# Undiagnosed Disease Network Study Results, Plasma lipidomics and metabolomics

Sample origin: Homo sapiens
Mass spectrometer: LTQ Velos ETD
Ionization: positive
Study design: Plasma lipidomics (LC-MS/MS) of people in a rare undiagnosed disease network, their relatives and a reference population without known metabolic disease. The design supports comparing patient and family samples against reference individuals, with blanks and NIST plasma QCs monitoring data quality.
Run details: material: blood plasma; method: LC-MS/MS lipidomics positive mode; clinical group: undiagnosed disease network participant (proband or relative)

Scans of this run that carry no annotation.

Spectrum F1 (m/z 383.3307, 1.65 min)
strong (>30%): 365.277 300.942 323.072
medium (5-30%): 271.340 347.007 285.185 325.330 163.193 281.103 199.208 175.186 299.087 341.225 229.199 367.298 327.322 247.198 179.101 259.193 296.191 309.131 292.886 191.189 161.143 352.775 180.832 324.701 310.267 192.887 339.088 126.040
weak (<5%): 340.122 251.104 355.237 109.082 269.300

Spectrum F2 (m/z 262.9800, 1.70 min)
strong (>30%): 132.074 245.241
medium (5-30%): 105.090 132.858 205.056 244.149 246.112 161.130 217.113 203.098
weak (<5%): 235.243 219.198 149.188 179.095 221.096 95.120 130.131 122.089 157.006

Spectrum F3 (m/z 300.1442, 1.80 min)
strong (>30%): 282.191 283.208
medium (5-30%): 224.274 264.275 210.177 82.102 168.088 242.193 110.105 172.124 175.090 255.189 258.174 200.912 113.155 174.111 188.109 208.255 268.121 265.097 212.075 136.093 239.912
weak (<5%): 158.076 246.120 134.076 215.126

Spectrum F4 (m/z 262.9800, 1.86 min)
strong (>30%): 132.120
medium (5-30%): 105.022 245.250 180.968 204.981
weak (<5%): 149.183 161.129 236.288 165.106 129.005 123.051 202.179 220.899 177.899 217.095 246.309 193.150

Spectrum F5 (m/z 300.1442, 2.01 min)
strong (>30%): 283.214 282.236 240.258
medium (5-30%): 264.007 255.130 206.147 257.910 213.068 197.134 264.868 272.278 226.112 171.090 258.944 284.047 220.151 277.052
weak (<5%): 199.227 243.879 256.144 268.264 81.079 111.140 257.153 168.075 106.035

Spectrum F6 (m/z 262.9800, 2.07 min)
strong (>30%): 132.128 104.993 245.215
medium (5-30%): 203.183 96.918 181.019
weak (<5%): 151.025 183.171 165.130 246.210 189.149 217.158 207.217 132.959 129.001 193.075 167.132 161.137

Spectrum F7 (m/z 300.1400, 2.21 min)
strong (>30%): 283.232 282.293 258.994
medium (5-30%): 254.191 240.893 116.963 186.174 126.137 255.272 257.222 209.204
weak (<5%): 192.217 113.046 170.062 180.888 265.205 203.071 258.301 235.972 222.183 268.996 188.090 178.111 228.174 200.023 182.114 268.017 82.037

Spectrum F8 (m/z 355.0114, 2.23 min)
strong (>30%): 337.111
medium (5-30%): 229.219 281.217 295.027 311.145 308.946 245.212 323.143 103.101 297.263 267.230 263.188 255.206 253.250 318.277 168.124 313.123 256.956 299.263 347.099 285.068 153.077 127.135 298.358 259.883 211.269
weak (<5%): 283.324 239.195 247.116 241.235 208.156 282.285 293.893 213.040 270.944 284.225

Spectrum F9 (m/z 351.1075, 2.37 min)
strong (>30%): 211.163 210.175 333.350 304.253
medium (5-30%): 293.172 269.076 319.184 222.167 192.161 287.175 291.090 315.863 163.210 171.184 140.932 190.221 256.095 191.085
weak (<5%): 306.043 167.078 334.192 143.136 219.257 116.137 218.188 261.936 310.102 188.236

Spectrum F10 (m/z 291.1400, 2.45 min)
strong (>30%): 258.999 213.119
medium (5-30%): 273.254 165.035 163.151 126.981
weak (<5%): 231.072 255.276 193.156 259.796 192.155 263.315 228.215 175.184

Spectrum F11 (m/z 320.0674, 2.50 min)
strong (>30%): 302.944 195.059
medium (5-30%): 301.298 274.917 220.027 284.160 174.096 222.064 277.052 254.110 306.173 206.057 95.107 163.108 245.304 156.901 214.147
weak (<5%): 216.069 287.276 282.091 138.987

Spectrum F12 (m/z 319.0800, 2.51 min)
strong (>30%): 302.194 260.123
medium (5-30%): 173.145 301.176 171.178 162.196 271.111 287.261 177.180 202.065 285.240 303.042 127.117 277.195 299.231 179.180 275.204 288.353 306.174 259.190 175.010 153.189 176.065 181.092
weak (<5%): 247.286
